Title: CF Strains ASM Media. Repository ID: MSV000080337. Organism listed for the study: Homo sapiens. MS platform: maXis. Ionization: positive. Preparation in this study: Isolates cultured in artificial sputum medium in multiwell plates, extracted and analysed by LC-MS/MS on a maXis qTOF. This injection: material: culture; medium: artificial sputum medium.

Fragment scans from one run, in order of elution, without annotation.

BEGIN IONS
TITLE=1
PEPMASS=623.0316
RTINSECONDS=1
269.9334 19
393.9712 43
413.9774 19
455.9823 21
475.9894 26
477.9876 36
540.0056 100
541.0109 25
558.0130 38
623.0293 82
END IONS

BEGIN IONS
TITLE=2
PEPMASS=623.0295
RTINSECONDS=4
331.9531 18
393.9753 28
411.9775 13
415.9692 13
475.9958 33
477.9908 21
540.0048 78
541.0125 21
558.0193 41
623.0317 100
END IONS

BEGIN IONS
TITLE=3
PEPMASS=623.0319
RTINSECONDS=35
393.9691 19
415.9695 20
455.9863 17
457.9834 16
475.9894 25
477.9881 31
540.0065 81
541.0090 16
558.0172 40
623.0325 100
END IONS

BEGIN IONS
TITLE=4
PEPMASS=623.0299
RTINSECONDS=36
331.9496 22
351.9600 13
353.9620 17
393.9743 22
455.9885 17
457.9732 16
477.9884 37
540.0074 100
558.0162 15
623.0305 97
END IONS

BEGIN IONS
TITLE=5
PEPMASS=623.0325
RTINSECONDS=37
269.9461 15
290.9278 18
373.9604 15
393.9633 27
413.9836 16
415.9700 21
477.9868 34
540.0055 62
558.0137 24
623.0301 100
END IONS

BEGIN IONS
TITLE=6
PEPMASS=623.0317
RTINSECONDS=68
291.9386 17
331.9493 19
393.9729 29
455.9875 19
475.9904 29
477.9874 39
540.0052 100
541.0043 29
558.0146 28
623.0322 58
END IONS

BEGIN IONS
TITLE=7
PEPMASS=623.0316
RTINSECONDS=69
289.9397 28
393.9718 44
415.9722 21
457.9840 28
475.9922 24
477.9884 44
540.0035 100
541.0187 22
558.0153 23
623.0285 99
END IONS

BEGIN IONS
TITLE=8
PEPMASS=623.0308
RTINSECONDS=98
269.9366 37
331.9527 35
393.9700 29
413.9858 20
475.9941 43
477.9899 44
540.0063 83
541.0093 21
558.0229 57
623.0301 100
END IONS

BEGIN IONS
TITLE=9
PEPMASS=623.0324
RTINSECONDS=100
287.9525 13
351.9628 14
373.9555 14
393.9682 17
413.9780 14
477.9860 34
540.0070 58
541.0166 20
558.0189 22
623.0347 100
END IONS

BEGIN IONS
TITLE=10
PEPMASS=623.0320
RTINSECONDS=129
245.9320 19
413.9768 19
415.9749 20
455.9907 20
475.9966 25
477.9881 23
540.0034 92
541.0029 23
558.0150 38
623.0317 100
END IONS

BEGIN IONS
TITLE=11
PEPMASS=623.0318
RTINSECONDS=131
331.9535 17
393.9745 23
413.9775 23
415.9650 18
455.9842 27
475.9934 24
477.9881 20
540.0081 74
558.0159 56
623.0311 100
END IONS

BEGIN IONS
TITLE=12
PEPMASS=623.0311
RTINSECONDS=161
352.9902 20
393.9682 37
395.9722 20
415.9752 23
455.9825 25
477.9904 35
540.0071 99
540.9978 35
558.0153 27
623.0307 100
END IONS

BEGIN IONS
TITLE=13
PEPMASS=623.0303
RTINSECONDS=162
233.0680 16
393.9721 66
415.9800 24
455.9885 36
476.0024 51
477.9903 39
493.9958 19
540.0018 92
558.0104 46
623.0291 100
END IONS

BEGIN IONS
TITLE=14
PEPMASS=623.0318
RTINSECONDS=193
120.0865 27
279.1321 23
287.9497 28
415.9792 29
457.9858 30
475.9957 28
477.9888 24
540.0055 85
558.0238 28
623.0303 100
END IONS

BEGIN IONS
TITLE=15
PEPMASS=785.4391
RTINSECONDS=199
115.0881 12
226.1163 10
310.2098 28
328.2208 15
342.1351 13
359.1555 100
360.1562 34
409.2854 11
458.2233 15
785.4341 11
END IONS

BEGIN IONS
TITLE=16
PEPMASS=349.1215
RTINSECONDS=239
91.0566 18
115.0604 20
180.0792 19
181.0895 32
182.0970 100
214.0688 28
223.0866 20
227.0938 92
232.0779 23
260.0740 19
END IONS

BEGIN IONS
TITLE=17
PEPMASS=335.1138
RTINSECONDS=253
84.0805 20
95.0248 22
145.0484 40
194.1124 21
195.0926 50
197.0671 44
222.0765 35
226.0728 100
227.0752 24
320.0901 26
END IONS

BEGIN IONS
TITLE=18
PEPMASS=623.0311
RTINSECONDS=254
294.9427 17
393.9714 28
413.9734 28
475.9988 43
477.9864 38
493.9968 20
540.0045 97
558.0098 39
559.0106 18
623.0333 100
END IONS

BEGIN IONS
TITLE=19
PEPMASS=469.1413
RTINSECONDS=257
145.0477 13
166.8909 11
179.0591 11
186.0446 11
188.9653 13
246.0639 100
248.0505 11
300.9961 12
325.0299 17
413.1318 13
END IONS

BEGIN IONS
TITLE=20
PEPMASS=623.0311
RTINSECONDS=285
115.0945 24
393.9738 35
415.9677 23
455.9926 24
475.9879 27
477.9897 73
540.0054 100
541.0062 38
542.0078 25
623.0312 82
END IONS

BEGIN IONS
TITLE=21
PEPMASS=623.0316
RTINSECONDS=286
247.9313 23
290.9226 26
292.9209 32
374.0263 21
393.9704 31
475.9961 24
477.9842 29
540.0079 60
558.0084 41
623.0275 100
END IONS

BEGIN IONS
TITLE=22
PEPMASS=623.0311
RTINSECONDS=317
245.9443 15
331.9610 18
393.9696 18
456.0797 18
475.9874 18
477.9854 21
498.9782 19
540.0084 83
558.0221 43
623.0318 100
END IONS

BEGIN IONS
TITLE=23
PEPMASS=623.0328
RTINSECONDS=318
248.9819 21
331.9554 25
351.9613 25
353.9542 25
413.9734 21
415.9757 34
475.9946 23
540.0084 82
558.0140 33
623.0312 100
END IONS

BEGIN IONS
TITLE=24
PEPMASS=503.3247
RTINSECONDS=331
54.0030 16
244.1703 61
245.1721 23
246.9184 20
260.1636 100
261.1669 42
262.1748 16
335.1274 13
338.2030 14
452.2425 15
END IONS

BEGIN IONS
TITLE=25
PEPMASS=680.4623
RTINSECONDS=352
131.0023 38
164.9421 27
213.1610 29
337.2227 27
371.2097 31
550.8925 31
586.2435 28
589.1398 31
678.4851 41
680.4636 100
END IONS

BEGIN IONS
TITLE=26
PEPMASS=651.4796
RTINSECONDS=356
164.9829 11
165.8163 10
319.2164 9
335.2189 11
337.2348 100
338.2377 32
387.2231 9
393.2626 9
485.1022 8
549.0602 8
END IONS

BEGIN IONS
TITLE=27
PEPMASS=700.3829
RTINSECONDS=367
157.1080 4
184.0719 9
232.2009 6
284.1934 5
286.0933 4
286.1798 100
287.1823 24
288.3134 5
437.1925 14
621.0090 5
END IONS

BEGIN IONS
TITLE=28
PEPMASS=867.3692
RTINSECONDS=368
119.0845 13
153.0188 13
209.0455 13
249.1504 16
437.1906 27
453.1689 100
454.1730 40
455.1644 53
496.8276 14
712.9999 14
END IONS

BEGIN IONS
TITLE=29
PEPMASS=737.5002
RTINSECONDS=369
147.1136 17
164.0191 18
233.1717 15
324.1625 15
437.1942 36
438.2071 22
454.1671 16
552.2740 14
644.0148 19
737.4987 100
END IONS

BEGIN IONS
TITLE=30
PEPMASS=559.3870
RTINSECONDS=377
157.0105 8
184.9800 8
235.1114 8
260.7695 9
270.1847 35
271.1853 15
272.2005 100
273.2001 28
288.1941 69
289.1983 16
END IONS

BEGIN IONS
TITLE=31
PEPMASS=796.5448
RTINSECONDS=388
117.0927 24
245.1500 29
341.1435 28
379.0250 24
384.2364 24
409.8205 23
625.0520 27
667.2029 27
763.0967 28
796.5475 100
END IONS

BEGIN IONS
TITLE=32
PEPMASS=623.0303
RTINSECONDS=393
186.8777 18
322.2740 20
395.9717 22
455.9887 45
457.9792 21
477.9905 48
540.0057 97
558.0122 19
602.0294 27
623.0321 100
END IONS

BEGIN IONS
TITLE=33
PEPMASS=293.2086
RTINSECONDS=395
158.0596 13
167.0711 14
168.0833 25
172.0798 15
184.0763 100
185.0820 39
196.0783 13
210.0900 18
236.1071 18
249.8663 14
END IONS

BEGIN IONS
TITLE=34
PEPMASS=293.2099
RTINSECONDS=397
159.0676 50
172.0748 46
183.0682 40
184.0755 100
185.0827 45
196.0728 23
198.0947 24
210.0910 49
211.0989 48
236.1105 23
END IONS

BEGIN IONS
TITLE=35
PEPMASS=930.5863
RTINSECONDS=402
313.2738 61
339.3007 22
433.2347 18
436.2829 38
437.2770 15
454.2929 100
454.3450 16
455.2957 32
476.2736 25
477.2797 19
END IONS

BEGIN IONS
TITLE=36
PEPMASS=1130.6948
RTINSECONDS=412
339.2870 21
340.2920 9
462.2989 12
463.2985 11
480.3080 100
481.3119 18
482.3158 6
482.3559 7
END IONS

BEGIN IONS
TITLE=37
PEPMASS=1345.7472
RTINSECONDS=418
184.0675 11
367.1342 10
525.2154 13
673.3701 15
689.3550 10
691.3326 10
692.0613 10
695.3589 100
696.3596 38
697.3597 10
END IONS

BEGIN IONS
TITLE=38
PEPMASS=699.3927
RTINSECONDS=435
184.0734 19
211.1306 10
315.1061 30
333.1151 6
407.2771 33
408.2793 15
503.2456 17
553.3334 14
554.3363 10
699.3935 100
END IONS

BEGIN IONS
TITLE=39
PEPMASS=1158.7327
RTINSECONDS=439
282.1330 9
341.3088 19
386.2032 8
464.3146 16
481.2265 10
482.3259 100
483.3293 40
484.3474 10
575.4172 8
726.8785 8
END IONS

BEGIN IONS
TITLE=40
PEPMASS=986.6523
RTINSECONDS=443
216.0587 15
310.3088 10
341.3049 42
342.3098 20
421.2636 7
464.3120 28
465.3181 11
478.2271 6
482.3242 100
483.3284 27
END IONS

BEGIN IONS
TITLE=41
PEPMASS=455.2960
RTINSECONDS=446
83.0682 12
158.1334 12
191.1160 13
201.0582 13
228.1743 11
257.1485 12
267.1567 37
268.1573 11
273.1400 11
455.2976 100
END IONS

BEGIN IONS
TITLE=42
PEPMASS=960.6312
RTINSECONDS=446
455.2974 100
456.3011 25
457.3051 5
527.3184 38
528.3184 9
END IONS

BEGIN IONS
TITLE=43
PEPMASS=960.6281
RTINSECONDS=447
455.2979 100
455.3600 6
456.2993 22
457.3058 6
527.3196 25
528.3182 6
END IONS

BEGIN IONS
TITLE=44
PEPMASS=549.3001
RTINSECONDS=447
104.9905 8
149.0148 16
153.0111 8
215.0136 8
233.1120 19
305.1273 8
351.1422 10
379.1694 100
379.2151 12
380.1767 8
END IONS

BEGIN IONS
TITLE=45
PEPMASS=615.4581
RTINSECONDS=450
111.1220 9
121.0970 9
163.0427 10
219.1087 11
267.1249 10
319.2248 100
320.2272 31
321.2361 14
380.1708 9
588.4247 10
END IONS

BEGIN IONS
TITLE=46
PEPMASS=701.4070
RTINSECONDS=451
142.9507 6
184.0739 100
185.0747 7
315.1038 20
409.2863 13
410.2889 7
531.2726 6
555.3495 13
556.3532 6
701.4062 51
END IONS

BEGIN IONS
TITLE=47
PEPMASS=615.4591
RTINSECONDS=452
134.0918 10
207.0955 9
319.2233 100
320.2310 31
341.3161 10
408.2768 9
428.9155 10
471.2190 9
488.2246 9
562.2884 10
END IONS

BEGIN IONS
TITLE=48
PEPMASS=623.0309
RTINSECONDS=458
155.0912 22
264.2709 25
323.2669 28
393.9670 21
413.9811 23
475.9892 20
540.0072 51
558.0128 54
567.1637 21
623.0306 100
END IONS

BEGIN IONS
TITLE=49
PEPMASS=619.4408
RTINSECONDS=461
285.1392 26
321.2395 29
397.1912 28
455.9918 38
457.9927 25
475.9891 32
477.9897 26
527.8890 26
540.0088 62
619.4397 100
END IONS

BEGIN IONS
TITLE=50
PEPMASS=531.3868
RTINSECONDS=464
82.9432 15
153.1294 22
154.1345 14
163.1458 17
201.1373 13
249.1627 13
299.1499 13
418.3352 13
529.4013 16
531.3847 100
END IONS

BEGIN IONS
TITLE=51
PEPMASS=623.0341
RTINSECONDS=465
309.9485 29
331.9523 28
349.9525 38
353.9540 28
393.1850 35
477.9882 39
540.0078 100
558.0096 63
619.4453 37
623.0323 92
END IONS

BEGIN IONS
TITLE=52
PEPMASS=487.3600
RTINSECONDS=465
125.0089 9
209.0251 9
209.1717 11
264.2674 10
305.1377 12
399.2015 12
414.2670 12
427.2906 10
447.2124 12
487.3631 100
END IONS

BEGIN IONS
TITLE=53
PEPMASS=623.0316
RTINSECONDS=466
106.0537 17
353.9555 23
379.1699 27
413.9827 31
416.9617 23
477.9888 17
540.0020 86
558.0182 30
621.4351 17
623.0336 100
END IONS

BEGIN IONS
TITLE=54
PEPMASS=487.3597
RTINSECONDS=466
133.1015 10
136.0486 8
200.0618 10
217.0062 10
270.1750 12
288.8060 11
303.0407 10
331.1576 11
445.2516 8
487.3571 100
END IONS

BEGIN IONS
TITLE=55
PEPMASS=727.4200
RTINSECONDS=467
120.0843 12
253.2933 13
315.1022 21
435.3202 22
461.2097 12
557.2966 13
667.4795 15
685.4222 13
686.4396 17
727.4197 100
END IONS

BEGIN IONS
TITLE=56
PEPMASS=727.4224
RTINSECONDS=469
84.0804 15
242.2765 25
315.1105 38
316.1048 22
336.0883 16
435.3064 24
589.5237 19
666.4914 18
686.4314 28
727.4255 100
END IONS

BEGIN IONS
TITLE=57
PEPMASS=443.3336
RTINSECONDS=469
79.0630 15
90.8595 14
102.0905 14
107.0900 15
226.0176 14
283.2578 25
284.2693 21
340.3209 24
341.3222 17
443.3336 100
END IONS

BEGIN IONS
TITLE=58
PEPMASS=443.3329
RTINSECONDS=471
123.1227 11
124.1278 15
157.1027 11
215.9620 13
216.0876 14
239.1275 12
284.2741 27
340.3192 25
341.3288 17
443.3333 100
END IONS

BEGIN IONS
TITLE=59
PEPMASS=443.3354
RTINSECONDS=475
111.0468 15
121.0295 12
253.1796 14
285.2682 11
300.3029 10
301.2855 10
340.3238 21
341.3190 11
360.0879 10
443.3353 100
END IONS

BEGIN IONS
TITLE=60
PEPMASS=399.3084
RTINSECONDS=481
95.0896 12
114.0733 17
117.0564 15
125.0003 11
147.1101 13
167.0733 14
183.0929 14
184.0757 14
256.2160 11
399.3090 100
END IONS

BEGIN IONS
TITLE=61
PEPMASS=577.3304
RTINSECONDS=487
193.1385 8
219.0668 9
261.1390 15
379.1697 100
380.1717 33
407.2020 40
409.2052 9
521.2776 8
575.4122 13
577.3365 16
END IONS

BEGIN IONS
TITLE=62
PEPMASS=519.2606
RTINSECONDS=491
124.1082 10
136.0518 11
171.0818 9
287.2372 9
307.1086 13
308.1107 12
369.2740 10
372.1254 9
374.0567 9
519.2604 100
END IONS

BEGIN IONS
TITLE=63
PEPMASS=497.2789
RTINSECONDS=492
252.0640 8
260.1655 15
264.2027 8
269.2836 10
300.1201 11
331.1647 8
365.1713 11
441.2130 23
442.2191 25
497.2734 100
END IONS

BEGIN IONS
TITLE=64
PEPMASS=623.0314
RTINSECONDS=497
110.1041 24
226.9808 25
333.9468 26
351.9593 24
393.9630 24
477.9917 31
540.0057 95
541.0154 39
558.0106 78
623.0345 100
END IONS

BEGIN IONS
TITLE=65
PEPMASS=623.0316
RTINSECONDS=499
207.1099 29
264.2642 42
393.9680 32
413.9817 28
457.9788 26
477.9943 30
540.0067 82
558.0280 51
621.4109 25
623.0294 100
END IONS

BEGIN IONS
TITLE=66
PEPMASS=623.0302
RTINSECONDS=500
264.2653 30
288.1613 26
393.9787 29
475.9924 42
477.9916 66
499.4405 25
540.0041 100
541.0063 47
558.0193 28
623.0334 77
END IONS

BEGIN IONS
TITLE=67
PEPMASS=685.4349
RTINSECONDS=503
353.2655 100
354.2651 25
355.2735 8
685.4303 15
END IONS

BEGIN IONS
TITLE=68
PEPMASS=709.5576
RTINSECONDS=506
184.0728 6
185.0844 5
333.2304 5
353.2667 81
354.2690 12
355.2807 4
379.2817 100
379.3584 5
380.2855 19
381.2909 6
END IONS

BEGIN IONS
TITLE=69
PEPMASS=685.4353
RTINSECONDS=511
127.1114 12
177.1012 12
184.0774 20
328.9764 14
333.2471 25
353.2663 71
355.2711 15
497.2794 14
682.4139 23
685.4322 100
END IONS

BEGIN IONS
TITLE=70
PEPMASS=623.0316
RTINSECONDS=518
264.2703 38
324.1701 28
457.9821 28
475.9905 31
477.9919 54
540.0089 100
540.9960 42
558.0207 46
621.4033 28
623.0320 64
END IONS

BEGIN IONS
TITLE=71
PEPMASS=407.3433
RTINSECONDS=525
170.1524 7
182.0793 18
184.0727 24
184.0996 11
195.1189 8
225.0564 8
264.2693 22
273.9721 8
387.3055 7
407.3412 100
END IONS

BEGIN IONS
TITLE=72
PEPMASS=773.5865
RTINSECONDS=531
115.0732 10
184.0737 100
185.0749 11
195.0046 11
198.1461 13
219.1708 15
497.3370 12
583.6378 11
634.5697 14
773.5772 52
END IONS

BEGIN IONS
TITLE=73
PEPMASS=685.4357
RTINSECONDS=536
133.0855 3
184.0726 9
229.1484 4
271.2676 2
301.2144 3
335.2071 2
353.2687 4
608.3997 4
666.4621 3
685.4363 100
END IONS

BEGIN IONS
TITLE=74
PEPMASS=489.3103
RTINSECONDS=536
123.0432 15
177.0827 13
206.0699 13
208.8787 13
288.1444 16
291.1520 13
323.0971 13
347.3102 16
395.2680 13
489.3084 100
END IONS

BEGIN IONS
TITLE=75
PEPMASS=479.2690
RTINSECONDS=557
137.0568 12
137.1313 14
164.9295 11
328.3063 12
403.1920 13
411.3677 14
413.2689 12
435.3167 11
461.2230 11
479.2654 100
END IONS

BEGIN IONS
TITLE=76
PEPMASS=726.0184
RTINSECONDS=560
117.0894 9
184.0811 9
291.2193 8
551.3102 8
589.5132 11
607.3934 12
608.3911 8
663.4546 11
685.4355 100
686.4389 66
END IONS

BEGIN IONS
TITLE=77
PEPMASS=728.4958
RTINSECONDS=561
175.1322 10
176.1377 10
184.0740 32
186.1250 9
291.2126 6
589.5090 13
590.5245 12
685.4354 100
686.4370 44
687.4464 7
END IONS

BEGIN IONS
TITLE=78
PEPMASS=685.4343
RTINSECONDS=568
87.0443 3
155.1009 3
191.7843 3
242.2824 3
375.2339 3
399.2334 3
552.3304 4
553.3325 4
664.4495 5
685.4336 100
END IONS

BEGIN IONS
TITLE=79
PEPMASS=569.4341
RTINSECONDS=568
157.0997 36
163.1114 48
219.1723 68
220.1763 20
251.1440 20
265.2769 22
307.2022 46
363.2690 100
364.2736 32
569.4338 90
END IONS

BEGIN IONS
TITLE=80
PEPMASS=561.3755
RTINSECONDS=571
249.1086 27
264.2613 15
282.2767 16
299.2967 21
305.1425 17
403.1986 20
473.4530 14
515.3079 15
559.3818 25
561.3726 100
END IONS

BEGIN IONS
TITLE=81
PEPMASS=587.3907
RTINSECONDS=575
145.1242 13
193.0503 13
249.1090 37
258.1092 13
297.2861 14
304.1909 14
546.9805 13
549.4008 14
585.4371 22
587.3913 100
END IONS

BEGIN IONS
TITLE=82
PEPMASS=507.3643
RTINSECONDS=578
97.0651 21
136.1227 27
211.2063 17
230.7971 24
231.2110 17
311.2978 24
351.2776 23
469.3778 17
505.4106 20
507.3649 100
END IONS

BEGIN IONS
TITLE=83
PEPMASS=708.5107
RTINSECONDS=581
184.0725 100
495.2585 22
551.3279 16
552.3289 20
565.5061 12
577.5172 20
607.3950 37
608.3960 13
663.4500 33
706.4980 11
END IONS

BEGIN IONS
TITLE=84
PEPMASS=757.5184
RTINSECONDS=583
117.0917 9
175.1324 6
184.0733 100
185.0769 7
186.1248 14
222.1140 6
233.1768 6
287.1872 6
473.3710 6
757.5134 7
END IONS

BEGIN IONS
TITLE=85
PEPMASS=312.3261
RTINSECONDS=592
114.1135 14
144.1321 12
146.0571 19
174.0558 23
175.0618 83
186.0553 21
187.0567 12
188.0728 25
189.0763 15
312.3228 100
END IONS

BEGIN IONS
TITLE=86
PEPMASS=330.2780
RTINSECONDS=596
230.1535 16
235.2367 9
242.1188 9
245.1813 10
300.2329 11
314.2479 27
314.3036 9
315.2544 28
316.2516 21
330.2769 100
END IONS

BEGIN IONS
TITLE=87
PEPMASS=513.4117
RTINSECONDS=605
88.0750 7
105.0694 8
204.0888 9
211.0883 7
254.2405 7
283.2661 10
381.7977 12
454.3247 7
457.2917 13
513.4108 100
END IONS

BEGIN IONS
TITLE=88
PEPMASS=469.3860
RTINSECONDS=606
101.0777 6
121.1040 7
270.3356 6
286.1775 6
312.2878 6
339.3218 6
368.3560 6
429.3527 7
467.8040 6
469.3836 100
END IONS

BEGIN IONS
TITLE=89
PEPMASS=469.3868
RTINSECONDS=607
109.0991 5
144.0822 6
144.1061 5
227.2031 5
230.2546 6
258.1927 6
354.3404 5
461.5183 5
467.3329 5
469.3870 100
END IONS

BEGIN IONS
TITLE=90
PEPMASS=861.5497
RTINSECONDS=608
176.1346 15
292.0997 16
328.1844 15
411.3764 16
471.2429 100
472.2466 24
563.2375 20
581.2369 21
582.2664 15
583.9224 18
END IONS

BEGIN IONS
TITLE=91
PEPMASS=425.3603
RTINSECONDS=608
87.0464 8
149.1316 9
185.1320 9
209.9866 9
230.2032 7
260.0453 8
283.2862 8
301.0789 8
365.1722 9
425.3594 100
END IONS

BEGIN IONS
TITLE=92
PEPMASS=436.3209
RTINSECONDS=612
156.9610 3
166.9858 3
197.0134 3
219.1759 3
239.1955 3
351.2110 3
375.3732 3
380.2568 4
381.2830 3
436.3210 100
END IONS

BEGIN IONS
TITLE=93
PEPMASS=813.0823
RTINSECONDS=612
117.0908 37
184.0737 100
185.0749 23
186.1229 46
207.9978 21
260.1602 27
291.2166 17
302.2015 24
634.6177 38
796.6748 26
END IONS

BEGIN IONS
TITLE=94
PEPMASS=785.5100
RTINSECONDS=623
87.0443 35
117.0926 28
184.0739 100
200.1230 23
203.1279 34
229.1448 43
320.2218 16
782.5604 19
783.5754 25
785.5200 26
END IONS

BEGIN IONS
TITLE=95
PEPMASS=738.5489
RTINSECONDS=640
164.0079 9
184.0719 12
185.0726 7
577.5149 8
599.4918 8
599.5490 5
697.4805 7
735.4498 9
736.5605 6
738.5485 100
END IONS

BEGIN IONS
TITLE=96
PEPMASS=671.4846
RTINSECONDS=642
160.1371 17
247.2399 20
258.1506 18
333.2010 25
389.2259 35
390.2253 22
575.4990 18
669.4206 18
669.4581 20
671.4872 100
END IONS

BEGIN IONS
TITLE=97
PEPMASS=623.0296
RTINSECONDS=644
264.2671 100
265.2704 24
282.2801 29
290.9486 18
476.0021 21
540.0076 40
558.0171 30
619.3747 21
621.3821 20
623.0260 41
END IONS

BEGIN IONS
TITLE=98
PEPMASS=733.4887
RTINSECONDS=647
99.0818 24
132.1059 17
157.1230 28
177.1179 28
184.0745 100
206.1374 28
273.2086 17
589.4987 19
591.5340 18
619.5208 31
END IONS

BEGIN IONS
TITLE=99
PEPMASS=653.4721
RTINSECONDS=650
69.9326 16
109.1092 16
264.2660 32
265.2737 28
300.2856 18
317.2029 24
630.9952 22
633.6476 20
651.5167 32
653.4812 100
END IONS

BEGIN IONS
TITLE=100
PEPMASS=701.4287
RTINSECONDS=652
80.0345 8
184.0735 31
200.1244 9
215.1477 8
264.2751 12
282.2781 10
359.2430 8
605.5510 8
699.4696 14
701.4288 100
END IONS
